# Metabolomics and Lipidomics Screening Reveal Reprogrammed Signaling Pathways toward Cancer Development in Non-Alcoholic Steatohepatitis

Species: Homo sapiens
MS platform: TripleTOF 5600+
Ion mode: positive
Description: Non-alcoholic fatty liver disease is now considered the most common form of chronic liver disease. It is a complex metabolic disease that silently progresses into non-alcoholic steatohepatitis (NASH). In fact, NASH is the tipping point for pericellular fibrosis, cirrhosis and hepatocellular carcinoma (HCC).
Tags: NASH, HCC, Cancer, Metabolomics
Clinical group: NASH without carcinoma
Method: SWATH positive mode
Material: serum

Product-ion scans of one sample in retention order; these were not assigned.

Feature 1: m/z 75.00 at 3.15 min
51.025: 3
53.003: 11
53.041: 8
54.000: 2
55.053: 6
56.050: 11
57.033: 5
57.056: 11
58.064: 7
58.875: 3
59.052: 100
59.861: 3
60.044: 96
61.038: 51
63.024: 3
65.039: 5
69.043: 14
69.068: 3
70.066: 8
71.050: 4
72.045: 2

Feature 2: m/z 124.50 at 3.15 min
55.055: 12
56.050: 20
57.057: 7
58.066: 84
59.051: 18
59.073: 19
61.034: 11
65.040: 21
68.052: 6
69.071: 38
70.066: 28
72.082: 12
73.065: 10
77.039: 14
79.055: 7
81.069: 6
83.054: 7
84.046: 17
84.082: 34
86.097: 100
87.101: 9
91.055: 13
110.034: 7
114.066: 12
117.070: 14
118.088: 76
119.040: 12
121.031: 13

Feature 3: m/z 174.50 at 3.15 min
59.061: 10
70.066: 42
84.081: 26
85.028: 19
91.055: 24
93.058: 10
95.051: 12
96.021: 10
98.036: 11
103.038: 13
107.051: 8
116.071: 12
118.087: 14
119.050: 20
123.044: 18
126.030: 16
130.088: 15
136.077: 37
141.044: 42
143.120: 12
149.024: 12
152.010: 29
157.099: 28
162.115: 42
165.055: 21
169.038: 100
170.039: 9
171.115: 22

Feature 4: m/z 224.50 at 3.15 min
70.064: 13
80.946: 16
91.053: 7
121.027: 8
128.062: 8
129.067: 10
130.079: 9
141.039: 10
142.083: 14
144.101: 42
145.101: 16
149.022: 25
153.125: 8
159.067: 14
164.918: 17
165.059: 13
169.033: 41
176.064: 14
177.054: 8
177.127: 10
191.014: 19
203.053: 100
203.144: 10
204.059: 11
205.159: 54
207.031: 8
219.172: 16
220.180: 21

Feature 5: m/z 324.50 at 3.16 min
69.070: 10
80.948: 30
96.922: 16
98.983: 12
112.894: 10
132.101: 26
135.003: 26
142.935: 35
159.028: 14
164.920: 89
169.034: 29
170.040: 23
176.065: 43
180.893: 23
191.016: 11
192.031: 16
196.868: 17
197.929: 27
203.050: 100
204.058: 13
207.033: 15
212.994: 12
219.024: 12
226.044: 13
234.982: 24
270.960: 17
291.154: 12
310.116: 15

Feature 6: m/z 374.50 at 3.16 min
73.046: 27
80.947: 9
147.067: 9
149.022: 29
164.919: 33
176.066: 20
180.892: 27
192.038: 10
196.867: 8
199.924: 15
203.051: 100
204.051: 14
212.998: 7
222.874: 8
226.045: 14
234.975: 8
250.961: 18
266.998: 74
267.999: 19
268.993: 16
281.053: 20
322.826: 8
355.068: 80
356.067: 34
357.066: 21
358.068: 11
371.099: 36
372.100: 17

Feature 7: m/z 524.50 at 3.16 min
147.068: 23
164.920: 21
176.069: 8
180.893: 16
207.027: 9
221.085: 22
222.085: 7
222.879: 9
223.070: 8
234.985: 10
281.054: 100
282.051: 28
283.054: 19
284.048: 8
299.061: 10
306.854: 11
326.973: 21
341.028: 18
354.905: 10
364.812: 8
415.040: 25
416.041: 11
417.036: 11
503.108: 30
504.118: 13
505.106: 9
519.148: 17
521.143: 8

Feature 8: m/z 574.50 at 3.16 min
164.920: 100
203.053: 87
212.839: 43
219.029: 46
221.087: 72
222.881: 91
234.982: 72
238.852: 58
242.024: 44
286.928: 55
306.858: 71
350.895: 75
354.922: 76
370.741: 84
382.839: 45
392.885: 62
398.748: 65
410.867: 50
414.719: 54
422.887: 45
424.969: 57
434.863: 45
520.891: 53
523.786: 57
526.759: 43
544.922: 76
552.206: 55
554.800: 44

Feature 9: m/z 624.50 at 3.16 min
147.064: 6
180.890: 7
207.025: 7
221.083: 15
234.981: 7
238.857: 7
267.002: 11
270.959: 16
281.048: 11
306.847: 6
324.820: 5
355.068: 68
356.067: 25
357.070: 14
371.107: 7
372.081: 7
376.911: 11
415.039: 8
432.693: 5
449.892: 7
462.960: 8
578.879: 6
610.182: 100
611.178: 55
612.182: 44
613.168: 13
614.172: 10
615.174: 11

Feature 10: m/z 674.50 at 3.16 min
203.048: 43
219.026: 28
250.941: 22
295.092: 24
298.809: 22
340.811: 20
341.023: 63
342.016: 23
355.068: 34
376.917: 24
392.883: 30
429.089: 100
430.090: 57
431.076: 20
440.805: 25
450.861: 42
474.672: 21
486.703: 38
504.929: 39
536.813: 54
562.891: 30
610.760: 27
614.842: 39
616.840: 39
618.848: 19
620.860: 41
634.800: 50
661.784: 24

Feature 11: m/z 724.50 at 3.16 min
203.053: 100
219.032: 56
226.048: 19
392.879: 18
446.973: 21
450.821: 22
508.806: 23
524.778: 50
528.752: 19
546.786: 31
555.869: 30
582.928: 28
608.782: 23
638.867: 21
640.846: 26
650.718: 21
654.810: 32
656.734: 30
662.635: 26
664.887: 43
670.750: 20
688.730: 31
689.712: 35
694.724: 44
701.856: 58
708.140: 27
708.896: 40
719.747: 27

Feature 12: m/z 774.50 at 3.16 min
203.055: 28
219.023: 31
417.004: 20
503.099: 15
542.887: 15
552.770: 15
553.888: 15
556.856: 16
558.896: 16
578.736: 16
585.903: 16
588.894: 20
594.821: 20
616.831: 16
622.535: 25
624.771: 16
662.835: 17
695.030: 17
704.794: 17
714.773: 18
746.809: 31
748.609: 18
749.691: 18
758.227: 100
759.229: 57
760.234: 36
761.220: 62
772.741: 41
